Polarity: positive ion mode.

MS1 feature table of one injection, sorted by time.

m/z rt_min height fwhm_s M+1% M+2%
369.306 16.80 5.4e1 5 - -
433.344 16.80 5.3e1 8 - -
556.564 16.80 4.5e1 5 - -
556.436 16.81 1.3e2 19 - -
560.500 16.81 1.1e2 11 - -
603.514 16.81 1.1e2 5 - -
487.370 16.81 1.0e2 14 - -
451.380 16.81 9.9e1 10 - -
607.577 16.81 9.3e1 5 - -
599.489 16.81 8.9e1 7 - -
461.368 16.81 8.3e1 11 - -
624.627 16.81 7.9e1 3 - -
728.567 16.81 7.2e1 4 - -
541.424 16.81 7.0e1 2 - -
658.615 16.81 5.9e1 3 - -
453.406 16.81 5.6e1 7 - -
601.497 16.82 1.1e2 4 - -
850.232 16.82 1.1e2 6 - -
464.401 16.82 7.4e1 10 - -
381.312 16.82 6.2e1 16 - -
367.308 16.82 5.9e1 4 - -
575.414 16.82 5.6e1 6 - -
368.306 16.82 4.5e1 3 - -
708.699 16.82 4.0e1 6 - -
582.568 16.83 1.3e2 5 - -
630.569 16.83 1.1e2 4 - -
546.478 16.83 1.1e2 8 - -
579.543 16.83 1.0e2 5 - -
851.229 16.83 9.6e1 6 85 53
467.410 16.83 9.4e1 4 - -
499.394 16.83 9.1e1 7 - -
517.427 16.83 8.7e1 5 - -
501.401 16.83 8.7e1 6 - -
478.418 16.83 8.0e1 33 - -
394.333 16.83 7.8e1 9 - -
399.306 16.83 6.1e1 5 - -
582.471 16.83 5.9e1 5 - -
732.690 16.83 4.8e1 7 - -
702.677 16.83 4.0e1 3 - -
456.430 16.83 3.7e1 4 - -
561.471 16.84 1.2e2 5 - -
662.627 16.84 1.1e2 5 - -
558.468 16.84 9.8e1 8 - -
507.449 16.84 9.6e1 5 - -
465.401 16.84 8.7e1 3 - -
790.579 16.84 6.8e1 4 - -
495.343 16.84 5.0e1 3 - -
569.564 16.84 4.9e1 5 - -
598.509 16.84 9.8e1 7 - -
621.590 16.84 8.8e1 4 - -
703.533 16.84 7.8e1 6 - -
788.601 16.84 6.8e1 3 - -
436.374 16.84 6.0e1 7 - -
408.352 16.84 5.1e1 2 - -
537.494 16.85 1.3e2 3 - -
648.618 16.85 1.2e2 10 - -
496.467 16.85 1.1e2 5 - -
584.480 16.85 1.1e2 4 - -
640.545 16.85 1.0e2 4 - -
513.406 16.85 1.0e2 17 46 -
526.525 16.85 9.4e1 9 - -
415.296 16.85 9.2e1 11 - -
699.573 16.85 8.8e1 9 - -
459.335 16.85 8.3e1 4 - -
694.690 16.85 5.6e1 5 - -
403.297 16.85 5.1e1 12 - -
630.458 16.85 4.9e1 6 - -
279.160 16.85 4.9e1 4 - -
349.291 16.85 4.1e1 13 - -
665.666 16.85 3.9e1 4 - -
358.260 16.85 3.9e1 3 - -
601.490 16.86 1.2e2 9 - -
532.471 16.86 9.8e1 11 - -
543.438 16.86 9.5e1 8 - -
423.343 16.86 9.2e1 4 - -
712.596 16.86 8.8e1 5 - -
641.523 16.86 8.6e1 9 - -
581.572 16.86 8.4e1 4 - -
473.363 16.86 8.2e1 25 - -
644.487 16.86 8.1e1 8 - -
540.147 16.86 7.7e1 5 - -
541.127 16.86 6.1e1 4 - -
597.605 16.86 5.4e1 7 - -
551.175 16.86 4.9e1 3 - -
557.087 16.86 4.1e1 3 - -
505.433 16.87 8.7e1 13 - -
525.497 16.87 8.1e1 11 - -
701.554 16.87 7.4e1 6 - -
439.383 16.87 7.2e1 5 - -
688.642 16.87 7.0e1 8 - -
550.171 16.87 6.8e1 6 - -
476.395 16.87 5.9e1 4 - -
755.612 16.87 5.5e1 8 - -
402.289 16.87 5.0e1 4 - -
519.128 16.87 5.0e1 3 - -
484.475 16.87 4.6e1 6 - -
613.175 16.87 3.9e1 4 - -
616.555 16.88 1.2e2 10 - -
568.561 16.88 1.1e2 7 - -
551.510 16.88 1.1e2 7 - -
481.412 16.88 1.1e2 5 - -
530.430 16.88 9.8e1 6 - -
644.594 16.88 9.1e1 13 - -
371.287 16.88 8.9e1 4 - -
502.411 16.88 7.8e1 3 - -
666.643 16.88 7.1e1 4 - -
617.459 16.88 6.6e1 4 - -
411.350 16.88 6.4e1 8 - -
672.514 16.88 6.2e1 4 - -
429.303 16.88 5.6e1 5 - -
474.376 16.88 5.1e1 7 - -
421.345 16.88 4.7e1 3 - -
542.433 16.89 1.3e2 8 - -
702.531 16.89 1.1e2 5 - -
527.424 16.89 1.0e2 9 - -
273.166 16.89 9.6e1 8 - -
563.518 16.89 9.5e1 4 - -
663.455 16.89 7.7e1 4 - -
437.375 16.89 7.4e1 10 - -
672.616 16.89 7.0e1 3 - -
217.105 16.89 6.8e1 14 - -
511.491 16.89 6.8e1 5 - -
579.533 16.90 1.4e2 5 - -
559.466 16.90 1.0e2 11 - -
613.505 16.90 9.4e1 5 - -
673.572 16.90 8.5e1 5 - -
685.581 16.90 7.6e1 3 - -
486.388 16.90 6.5e1 6 - -
713.591 16.90 6.4e1 10 - -
773.583 16.90 6.4e1 6 - -
462.388 16.90 6.1e1 11 - -
367.307 16.90 6.0e1 3 - -
547.380 16.90 5.3e1 3 - -
448.370 16.90 5.2e1 5 - -
369.313 16.90 4.3e1 4 - -
541.530 16.90 4.2e1 3 - -
355.289 16.90 4.1e1 6 - -
409.353 16.90 3.5e1 5 - -
646.595 16.90 1.3e2 8 - -
546.479 16.90 1.2e2 11 - -
537.500 16.90 1.0e2 8 - -
545.461 16.90 8.4e1 10 - -
463.392 16.90 8.1e1 5 - -
489.406 16.90 8.0e1 9 - -
690.660 16.90 6.9e1 5 - -
395.333 16.90 4.8e1 7 - -
870.707 16.90 3.7e1 2 - -
543.424 16.91 1.1e2 8 - -
746.555 16.91 9.9e1 12 - -
621.597 16.91 9.6e1 7 - -
517.416 16.91 9.5e1 7 - -
447.354 16.91 9.0e1 2 - -
759.208 16.91 7.2e1 6 - -
760.210 16.91 6.6e1 8 - -
713.606 16.91 5.9e1 6 - -
607.576 16.92 8.5e1 3 - -
451.380 16.92 7.9e1 3 - -
616.450 16.92 7.7e1 6 - -
788.582 16.92 6.2e1 4 - -
354.285 16.92 5.8e1 13 - -
482.466 16.92 5.6e1 5 - -
725.361 16.93 1.1e2 8 - -
638.627 16.93 7.6e1 3 - -
661.609 16.93 7.6e1 3 - -
422.360 16.93 5.5e1 5 - -
718.697 16.93 4.6e1 6 - -
626.550 16.94 1.3e2 4 - -
640.554 16.94 1.1e2 5 - -
787.453 16.94 1.1e2 7 - -
682.615 16.94 8.7e1 6 - -
733.438 16.94 8.3e1 5 - -
645.383 16.94 7.4e1 4 - -
759.402 16.94 6.8e1 5 - -
407.329 16.94 5.4e1 3 - -
461.342 16.95 1.4e2 4 - -
560.493 16.95 1.1e2 14 - -
742.454 16.95 1.0e2 6 - -
495.442 16.95 9.7e1 7 - -
547.482 16.95 8.9e1 7 - -
685.418 16.95 8.8e1 4 - -
674.632 16.95 8.5e1 9 - -
819.548 16.95 7.5e1 2 - -
516.423 16.95 7.3e1 4 - -
1531.928 16.95 6.2e1 3 - -
693.425 16.95 6.0e1 3 - -
705.674 16.95 5.0e1 5 - -
820.528 16.95 1.3e2 3 - -
648.607 16.95 1.3e2 8 - -
599.483 16.95 9.5e1 4 - -
754.472 16.95 9.2e1 5 - -
741.448 16.95 8.3e1 4 - -
664.651 16.95 8.3e1 6 - -
812.500 16.95 8.3e1 3 - -
641.543 16.95 7.5e1 3 - -
783.469 16.95 7.5e1 3 - -
795.550 16.95 6.3e1 3 - -
710.618 16.95 6.1e1 4 - -
693.589 16.95 4.2e1 4 - -
824.523 16.96 1.2e2 3 - -
692.412 16.96 1.1e2 6 - -
